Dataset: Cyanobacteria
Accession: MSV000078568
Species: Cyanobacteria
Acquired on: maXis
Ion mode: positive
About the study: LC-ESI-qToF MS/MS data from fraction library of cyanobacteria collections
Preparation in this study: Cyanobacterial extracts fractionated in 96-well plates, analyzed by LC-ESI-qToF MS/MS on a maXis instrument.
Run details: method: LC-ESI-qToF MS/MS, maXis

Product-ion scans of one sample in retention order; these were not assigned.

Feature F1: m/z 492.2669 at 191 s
mass/charge    Abundance
-----------------------------
99.024         43
101.004        45
113.028        55
143.083        53
146.103        52
149.055        42
161.099        53
165.123        43
172.127        46
192.109        42
211.132        53
237.048        40
251.119        67
254.158        41
259.231        44
260.145        40
261.106        44
288.919        46
289.081        46
290.186        45
307.194        43
313.111        67
340.200        46
346.220        100
346.265        62
347.223        67
348.225        41
349.651        44
361.155        47
372.142        49
413.275        42
430.254        54
431.278        45
450.225        46
489.206        47
490.217        45

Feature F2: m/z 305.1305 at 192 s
mass/charge    Abundance
-----------------------------
121.065        2
123.080        2
147.118        2
149.095        2
157.075        3
161.132        2
163.147        2
168.087        2
169.113        3
171.119        3
173.105        3
193.125        3
195.074        3
211.135        3
218.170        3
219.165        3
220.148        3
225.170        3
229.021        3
230.128        3
231.164        3
233.116        2
235.164        5
244.183        2
247.131        4
251.120        3
264.196        2
265.100        9
266.933        3
273.154        3
276.212        2
287.196        2
296.755        2
298.122        2
303.200        4
305.135        100

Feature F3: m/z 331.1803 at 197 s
mass/charge    Abundance
-----------------------------
121.063        6
123.084        6
124.024        6
140.922        6
149.043        6
149.060        6
149.093        6
170.067        8
171.068        6
173.131        6
183.075        6
195.109        6
203.069        6
203.107        6
204.954        6
213.123        6
218.157        6
218.874        6
245.148        7
246.109        6
247.153        8
250.119        6
253.160        6
255.142        6
259.125        6
260.112        6
269.068        6
269.097        6
270.120        6
271.162        7
277.196        7
289.173        11
291.057        6
315.195        6
329.135        81
329.169        100

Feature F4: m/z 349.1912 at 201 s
mass/charge    Abundance
-----------------------------
119.048        17
133.061        25
135.084        14
152.080        20
165.086        15
187.072        17
195.097        16
203.102        13
203.136        17
207.095        29
217.118        15
219.133        13
234.124        14
243.137        24
244.139        18
247.128        30
260.137        33
260.168        17
261.147        14
262.151        100
263.156        31
273.144        30
273.180        30
279.159        14
281.100        13
285.144        16
303.155        83
304.160        27
315.191        22
317.179        13
329.163        14
330.188        14
331.191        36
332.194        39
333.201        14
347.181        30

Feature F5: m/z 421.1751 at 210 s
mass/charge    Abundance
-----------------------------
97.061         8
107.049        8
107.090        9
117.835        9
167.068        8
185.095        7
207.101        8
208.078        7
221.118        8
245.120        10
245.170        7
259.078        8
268.113        10
269.104        7
307.147        11
309.098        7
312.129        7
321.160        9
343.777        7
347.151        7
348.157        10
353.185        8
354.193        14
359.180        17
361.157        22
372.196        10
374.165        8
385.085        8
386.216        11
393.191        15
404.219        8
405.194        9
418.218        8
419.197        9
419.238        23
421.179        100

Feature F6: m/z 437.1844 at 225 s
mass/charge    Abundance
-----------------------------
95.050         77
141.090        69
152.118        71
174.104        85
189.979        95
195.132        82
208.169        79
237.107        85
239.137        90
241.061        73
247.175        92
252.033        84
259.153        73
261.116        69
267.149        69
269.098        71
272.895        69
281.123        95
291.075        81
296.036        100
296.160        69
300.926        79
311.159        71
327.126        85
335.178        97
358.667        77
367.183        81
367.893        84
370.827        79
371.176        89
371.210        69
373.161        77
374.257        69
388.204        97
389.154        76
390.238        81

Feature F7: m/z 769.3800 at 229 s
mass/charge    Abundance
-----------------------------
109.064        8
163.109        8
175.072        8
187.074        8
215.142        8
226.952        9
236.136        9
237.864        8
265.966        9
281.120        8
303.147        10
321.075        8
335.225        9
337.240        8
342.141        8
355.184        16
356.192        10
361.913        7
393.189        8
416.230        8
437.194        100
438.193        42
439.200        16
441.235        8
459.174        8
461.061        8
473.161        8
527.121        11
691.336        8
714.378        8
720.734        7
738.258        7
750.356        8
758.963        9
765.380        7
769.371        7

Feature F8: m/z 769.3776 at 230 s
mass/charge    Abundance
-----------------------------
101.001        5
171.063        5
211.109        5
212.157        4
215.104        5
227.059        5
229.148        5
235.171        4
290.227        4
296.170        4
302.929        5
312.163        5
350.214        5
354.908        5
355.189        25
356.190        8
357.198        6
359.109        5
369.231        5
421.171        4
433.153        4
434.198        5
434.285        5
437.193        100
438.198        31
440.209        6
450.291        5
463.269        5
474.904        5
565.127        6
653.315        5
682.926        4
702.338        5
707.404        5
733.033        4
766.431        5

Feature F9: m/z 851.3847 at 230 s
mass/charge    Abundance
-----------------------------
119.083        7
180.098        6
229.100        7
259.168        6
261.181        7
268.103        5
277.100        9
353.088        6
377.163        6
387.159        9
437.193        100
438.195        41
439.198        12
469.247        6
492.196        7
492.271        6
519.264        8
539.107        6
555.028        10
563.009        7
581.160        5
593.843        6
655.336        6
663.688        6
667.462        5
670.417        7
678.216        6
706.395        6
749.358        5
776.716        7
781.917        7
784.976        6
796.410        5
847.475        6

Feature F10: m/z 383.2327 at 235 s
mass/charge    Abundance
-----------------------------
97.128         29
143.071        44
156.039        43
157.035        48
167.070        31
169.048        55
188.027        40
191.073        25
195.094        25
222.784        30
227.191        34
233.185        26
238.165        25
239.097        26
239.131        27
240.140        27
244.927        26
255.117        67
264.889        32
267.158        27
269.135        44
281.133        100
283.144        51
289.142        25
302.170        25
309.164        60
322.892        28
323.239        30
343.231        25
360.172        26
364.727        28
365.227        50
380.245        32
381.146        28
381.206        77
381.260        34

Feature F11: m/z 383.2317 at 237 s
mass/charge    Abundance
-----------------------------
113.020        29
132.843        28
133.109        30
140.821        33
156.038        79
169.047        45
175.950        24
199.067        34
211.138        27
214.101        24
226.909        25
227.086        26
231.162        24
237.165        27
239.090        25
239.124        26
240.132        77
255.177        24
271.165        24
279.018        24
281.134        100
281.173        24
282.136        46
287.048        25
295.159        26
300.902        32
303.147        27
309.116        24
309.164        83
309.224        24
316.936        25
343.225        28
365.234        35
366.236        26
376.177        28
381.207        90

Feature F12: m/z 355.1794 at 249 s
mass/charge    Abundance
-----------------------------
105.071        68
127.109        52
132.987        47
145.103        100
157.040        60
157.085        67
188.870        49
201.962        51
203.109        80
211.132        79
212.154        57
219.137        57
229.079        73
239.883        47
240.138        57
255.143        60
261.145        65
261.220        51
267.152        49
274.878        72
279.169        49
284.112        52
288.936        72
289.135        59
293.123        55
295.159        47
312.171        63
312.207        51
312.858        63
323.132        55
326.307        73
331.301        97
333.159        65
337.109        48
353.164        100
353.312        49

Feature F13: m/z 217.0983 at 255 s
mass/charge    Abundance
-----------------------------
109.102        38
112.038        57
116.962        43
119.094        41
121.103        35
123.082        52
135.084        58
143.109        51
156.945        45
156.975        48
158.099        49
158.921        39
160.083        42
160.985        47
162.078        43
162.974        100
165.080        68
166.944        62
167.040        48
171.097        42
174.078        54
178.108        51
179.036        43
180.090        41
183.080        44
187.121        40
189.105        44
191.089        37
192.084        46
192.987        42
194.960        50
199.137        43
205.099        43
214.118        52
215.045        34

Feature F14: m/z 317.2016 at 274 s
mass/charge    Abundance
-----------------------------
108.056        9
115.041        10
139.078        10
147.028        12
162.969        9
167.997        10
180.007        8
210.123        12
214.910        9
217.187        8
228.889        7
237.140        9
238.983        10
243.030        9
245.282        11
252.017        9
252.128        8
255.126        8
256.056        9
258.159        12
268.112        8
277.219        7
280.169        11
285.176        12
286.983        9
287.844        8
299.195        100
300.201        18
314.225        8
315.105        18
315.159        8
315.224        67
315.268        6

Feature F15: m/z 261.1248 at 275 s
mass/charge    Abundance
-----------------------------
143.085        57
144.092        61
145.099        49
151.108        68
174.059        57
175.103        69
180.943        49
192.070        61
197.067        62
200.998        81
202.038        61
218.138        100
219.092        67
237.116        67
252.042        53
259.104        50
259.202        60
259.270        58

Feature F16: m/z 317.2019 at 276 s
mass/charge    Abundance
-----------------------------
64.901         7
162.164        6
162.973        7
171.112        6
172.877        6
175.011        6
178.103        7
187.025        8
193.158        5
194.835        6
204.040        7
235.806        5
248.131        6
258.280        6
259.080        6
265.044        8
266.943        7
276.213        9
277.214        6
298.238        6
299.012        7
299.197        100
300.199        33
314.679        6
315.102        19
315.165        16
315.226        36

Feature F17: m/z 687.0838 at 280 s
mass/charge    Abundance
-----------------------------
176.053        19
178.042        20
182.021        21
214.045        28
260.097        22
264.029        69
281.127        22
288.182        21
389.130        23
391.127        21
392.065        20
410.074        85
411.078        22
412.076        44
415.146        21
445.246        20
452.086        35
454.090        20
493.237        30
534.264        19
549.086        27
566.915        20
567.209        19
591.521        21
598.839        26
607.132        26
608.139        24
619.356        23
629.387        20
651.124        100
652.128        69
653.120        49
654.117        30
678.298        25
682.576        20
685.385        21

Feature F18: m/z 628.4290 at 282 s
mass/charge    Abundance
-----------------------------
149.097        34
179.108        44
189.083        46
211.140        41
224.907        35
226.960        50
235.131        38
247.100        32
259.052        41
259.097        37
261.109        49
267.129        37
272.162        35
299.199        32
315.162        100
316.158        34
317.212        38
318.156        40
321.182        41
333.174        54
334.170        74
351.184        58
379.266        64
382.293        39
389.185        37
403.445        60
468.428        38
471.785        41
479.791        46
497.117        36
508.269        41
509.068        32
535.272        34
550.226        41
586.088        45
591.385        35

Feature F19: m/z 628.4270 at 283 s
mass/charge    Abundance
-----------------------------
142.094        44
191.073        45
196.138        58
206.044        51
211.089        42
225.069        51
266.180        42
301.184        42
306.180        43
307.945        64
315.154        43
317.213        43
331.214        45
348.213        55
349.231        49
379.267        100
385.238        42
403.705        42
416.295        66
419.265        42
456.304        49
472.343        52
472.806        47
474.218        48
498.832        46
508.786        53
511.564        54
515.099        49
517.225        43
546.889        45
579.462        57
605.609        53
607.285        42
622.322        48
625.922        43
626.316        43

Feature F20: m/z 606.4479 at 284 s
mass/charge    Abundance
-----------------------------
119.083        3
173.081        4
191.103        4
191.177        4
196.124        7
203.106        3
222.183        15
223.187        14
225.096        4
226.957        5
232.933        5
250.180        100
251.182        16
317.146        4
336.940        3
339.184        3
352.916        4
363.263        43
364.268        16
365.266        3
374.808        5
405.258        3
407.204        4
420.986        4
473.326        4
476.346        19
477.353        9
478.363        4
479.364        3
520.307        4
540.831        3
566.125        3
589.431        5
590.431        6
591.444        3
604.277        3

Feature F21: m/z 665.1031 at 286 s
mass/charge    Abundance
-----------------------------
138.030        16
143.062        10
148.881        11
164.015        18
165.021        22
182.026        100
183.030        18
184.022        10
265.996        10
291.197        12
300.192        9
368.814        11
375.175        10
385.250        11
391.329        10
424.076        10
434.227        10
441.892        13
463.252        12
483.907        9
496.125        10
497.269        12
546.337        13
550.741        11
562.315        10
568.638        9
569.108        9
570.738        10
588.863        10
601.854        11
605.097        25
607.093        14
644.405        10
646.617        11
647.073        10
661.475        10

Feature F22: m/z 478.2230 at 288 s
mass/charge    Abundance
-----------------------------
63.087         10
95.085         10
97.065         12
196.135        10
232.071        10
241.158        10
250.179        100
251.179        19
261.068        10
280.144        10
295.152        9
299.082        14
322.697        14
323.212        12
323.727        17
350.896        10
355.174        11
363.258        22
364.260        15
370.835        11
381.174        11
385.137        12
401.924        11
403.462        14
413.098        14
421.980        10
424.396        12
446.183        10
457.662        9
462.178        10
475.216        12
475.251        10
476.349        95

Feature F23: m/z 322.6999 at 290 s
mass/charge    Abundance
-----------------------------
96.015         26
109.083        26
168.052        24
175.099        24
185.087        25
187.113        23
205.154        42
206.081        27
208.104        22
212.122        24
213.098        31
215.119        30
218.157        21
219.137        27
225.126        23
226.133        27
229.944        21
237.109        100
239.140        24
242.101        36
242.975        23
250.182        31
253.160        27
260.149        31
261.152        22
261.982        29
265.158        23
273.168        29
282.149        27
294.170        26
295.007        25
303.047        30
303.095        24
309.141        21
320.224        21

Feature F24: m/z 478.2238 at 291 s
mass/charge    Abundance
-----------------------------
250.178        56
251.178        34
363.261        40
476.345        100

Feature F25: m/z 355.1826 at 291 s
mass/charge    Abundance
-----------------------------
95.087         61
174.996        53
180.071        52
249.022        53
253.955        48
260.997        52
261.174        42
284.182        42
289.119        53
293.078        75
303.098        52
313.203        42
320.996        67
322.704        100
323.207        54
325.176        89
325.706        63
326.181        48
330.859        60
332.099        64

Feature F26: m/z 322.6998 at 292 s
mass/charge    Abundance
-----------------------------
109.100        29
125.088        21
126.025        25
137.135        19
143.028        23
143.069        21
151.082        20
172.012        20
180.109        19
186.870        25
190.163        18
196.124        20
205.159        30
208.940        25
215.104        20
228.916        25
229.130        27
237.109        100
237.153        19
238.112        27
243.127        29
251.087        24
253.153        20
263.162        20
282.902        19
283.297        19
284.303        20
285.274        20
288.074        18
302.894        20
303.258        18
307.154        24
315.715        28
320.227        31
321.151        20

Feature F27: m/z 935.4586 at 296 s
mass/charge    Abundance
-----------------------------
143.085        3
244.071        2
265.122        2
278.035        2
314.140        2
407.027        2
431.134        2
478.131        2
478.232        100
478.314        2
478.662        2
479.141        2
479.235        15
479.288        5
480.228        39
481.231        13
500.162        2
644.189        2
679.102        2
740.260        2
849.943        3
853.521        2
869.030        2
870.902        2
886.697        3

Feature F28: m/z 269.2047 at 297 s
mass/charge    Abundance
-----------------------------
123.082        8
123.113        10
125.093        8
135.116        8
137.095        7
137.139        13
141.128        15
148.985        8
152.040        8
155.036        8
155.106        100
156.113        12
164.980        8
169.119        9
185.976        8
200.062        7
214.037        9
223.205        24
230.114        10
232.083        10
232.168        10
239.094        9
248.101        16
251.197        22
252.099        8
252.205        9
256.177        8
257.111        9
262.146        19
267.295        8

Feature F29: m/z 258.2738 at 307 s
mass/charge    Abundance
-----------------------------
97.100         53
107.963        44
109.102        51
138.136        52
140.115        40
143.033        46
147.115        43
151.153        54
165.123        34
165.167        51
173.962        49
175.088        48
181.026        50
189.154        52
202.123        43
207.165        55
211.062        42
212.914        37
214.920        43
219.099        33
232.914        42
234.850        51
235.980        49
240.126        39
240.265        83
256.262        100
256.303        43

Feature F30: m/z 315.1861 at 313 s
mass/charge    Abundance
-----------------------------
106.083        57
125.099        47
165.015        45
165.156        56
174.969        48
176.008        69
179.964        62
185.932        58
189.129        49
214.914        99
218.871        71
220.139        51
221.982        48
233.154        55
237.106        47
237.873        52
239.173        70
247.087        70
255.123        56
257.934        52
261.128        48
279.230        52
293.074        65
294.927        47
313.214        100
313.328        51
